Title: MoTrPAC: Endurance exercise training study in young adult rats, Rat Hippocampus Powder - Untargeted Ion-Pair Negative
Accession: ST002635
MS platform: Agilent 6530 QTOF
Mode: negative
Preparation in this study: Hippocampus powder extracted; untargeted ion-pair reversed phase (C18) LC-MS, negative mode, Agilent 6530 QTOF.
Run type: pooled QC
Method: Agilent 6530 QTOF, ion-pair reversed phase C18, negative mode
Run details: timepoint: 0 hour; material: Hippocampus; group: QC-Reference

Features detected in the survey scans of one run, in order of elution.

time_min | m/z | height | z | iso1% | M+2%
1.43 | 1092.198 | 8.4e2 | - | - | -
1.45 | 243.062 | 1.7e3 | - | - | -
1.45 | 611.142 | 1.5e3 | - | - | -
1.45 | 806.068 | 1.3e3 | - | - | -
1.45 | 812.080 | 1.3e3 | - | - | -
1.45 | 788.183 | 1.2e3 | - | - | -
1.45 | 413.122 | 1.1e3 | - | - | -
1.45 | 412.118 | 1.1e3 | - | - | -
1.45 | 255.134 | 9.9e2 | - | - | -
1.45 | 764.020 | 9.7e2 | - | - | -
1.45 | 1193.084 | 9.4e2 | - | - | -
1.45 | 462.140 | 8.8e2 | - | - | -
1.45 | 431.094 | 8.4e2 | - | - | -
1.46 | 296.135 | 2.2e3 | - | - | -
1.46 | 418.136 | 1.4e3 | - | - | -
1.46 | 458.041 | 1.2e3 | - | - | -
1.46 | 436.057 | 1.1e3 | - | - | -
1.48 | 198.075 | 1.9e3 | - | - | -
1.48 | 331.120 | 1.5e3 | - | - | -
1.48 | 274.060 | 8.9e2 | - | - | -
1.48 | 377.045 | 8.8e2 | - | - | -
1.48 | 969.067 | 8.8e2 | - | - | -
1.48 | 975.081 | 8.6e2 | - | - | -
1.50 | 459.043 | 1.2e3 | - | - | -
1.50 | 982.017 | 1.0e3 | - | - | -
1.51 | 215.033 | 2.2e3 | - | - | -
1.53 | 319.983 | 1.1e3 | - | - | -
1.53 | 784.085 | 8.9e2 | - | - | -
1.53 | 239.937 | 8.5e2 | - | - | -
1.55 | 304.072 | 2.0e3 | - | - | -
1.55 | 806.062 | 1.0e3 | - | - | -
1.56 | 287.009 | 1.2e3 | - | - | -
1.56 | 1052.068 | 9.5e2 | - | - | -
1.56 | 460.000 | 9.0e2 | - | - | -
1.56 | 118.051 | 8.4e2 | - | - | -
1.58 | 953.098 | 1.3e3 | - | - | -
1.58 | 770.034 | 1.3e3 | - | - | -
1.58 | 911.038 | 1.0e3 | - | - | -
1.60 | 607.032 | 1.7e3 | - | - | -
1.60 | 969.059 | 1.2e3 | - | - | -
1.60 | 611.094 | 9.5e2 | - | - | -
1.60 | 307.073 | 8.6e2 | - | - | -
1.61 | 303.013 | 2.6e3 | - | - | -
1.61 | 748.048 | 1.3e3 | - | - | -
1.61 | 867.088 | 1.2e3 | - | - | -
1.61 | 629.011 | 1.1e3 | - | - | -
1.61 | 889.073 | 1.1e3 | - | - | -
1.61 | 786.001 | 9.3e2 | - | - | -
1.61 | 1051.948 | 9.2e2 | 1 | 64 | -
1.61 | 542.002 | 9.1e2 | - | - | -
1.61 | 601.016 | 8.4e2 | - | - | -
1.63 | 444.033 | 2.0e3 | - | - | -
1.63 | 222.015 | 1.5e3 | - | - | -
1.63 | 623.001 | 1.3e3 | - | - | -
1.63 | 948.996 | 1.1e3 | - | - | -
1.63 | 1155.972 | 8.6e2 | - | - | -
1.63 | 905.035 | 8.6e2 | - | - | -
1.63 | 1062.017 | 8.3e2 | - | - | -
1.65 | 278.982 | 1.8e3 | - | - | -
1.65 | 483.074 | 1.1e3 | - | - | -
1.66 | 134.895 | 1.0e3 | - | - | -
1.66 | 401.989 | 9.1e2 | - | - | -
1.66 | 481.982 | 8.5e2 | - | - | -
1.68 | 179.056 | 1.5e3 | - | - | -
1.70 | 302.065 | 1.1e3 | - | - | -
1.70 | 401.986 | 1.0e3 | - | - | -
1.71 | 111.021 | 1.4e3 | - | - | -
1.71 | 982.993 | 1.0e3 | - | - | -
1.71 | 194.906 | 9.1e2 | - | - | -
1.75 | 261.979 | 2.2e3 | - | - | -
1.75 | 1039.934 | 8.7e2 | - | - | -
1.76 | 148.044 | 1.8e3 | - | - | -
1.76 | 1080.943 | 8.4e2 | - | - | -
1.78 | 552.043 | 1.4e3 | - | - | -
1.80 | 464.021 | 1.2e3 | - | - | -
1.80 | 628.026 | 1.1e3 | - | - | -
1.80 | 395.062 | 8.5e2 | - | - | -
1.81 | 328.107 | 2.2e3 | - | - | -
1.81 | 563.997 | 1.5e3 | - | - | -
1.81 | 319.077 | 1.4e3 | - | - | -
1.81 | 570.016 | 1.0e3 | - | - | -
1.81 | 477.066 | 9.9e2 | - | - | -
1.83 | 208.986 | 1.5e3 | - | - | -
1.83 | 79.958 | 1.5e3 | - | - | -
1.83 | 306.033 | 1.1e3 | - | - | -
1.83 | 546.025 | 1.0e3 | - | - | -
1.85 | 141.017 | 2.6e3 | - | - | -
1.85 | 388.037 | 2.1e3 | - | - | -
1.85 | 728.002 | 1.2e3 | - | - | -
1.85 | 565.992 | 1.0e3 | - | - | -
1.86 | 488.011 | 1.5e3 | - | - | -
1.86 | 645.994 | 1.1e3 | - | - | -
1.88 | 1051.942 | 1.2e3 | - | - | -
1.88 | 179.056 | 9.0e2 | - | - | -
1.91 | 539.000 | 2.7e3 | - | - | -
1.91 | 574.949 | 1.6e3 | - | - | -
1.93 | 528.006 | 1.4e3 | - | - | -
1.93 | 598.958 | 1.3e3 | - | - | -
1.95 | 206.011 | 1.9e3 | - | - | -
1.95 | 562.988 | 1.6e3 | - | - | -
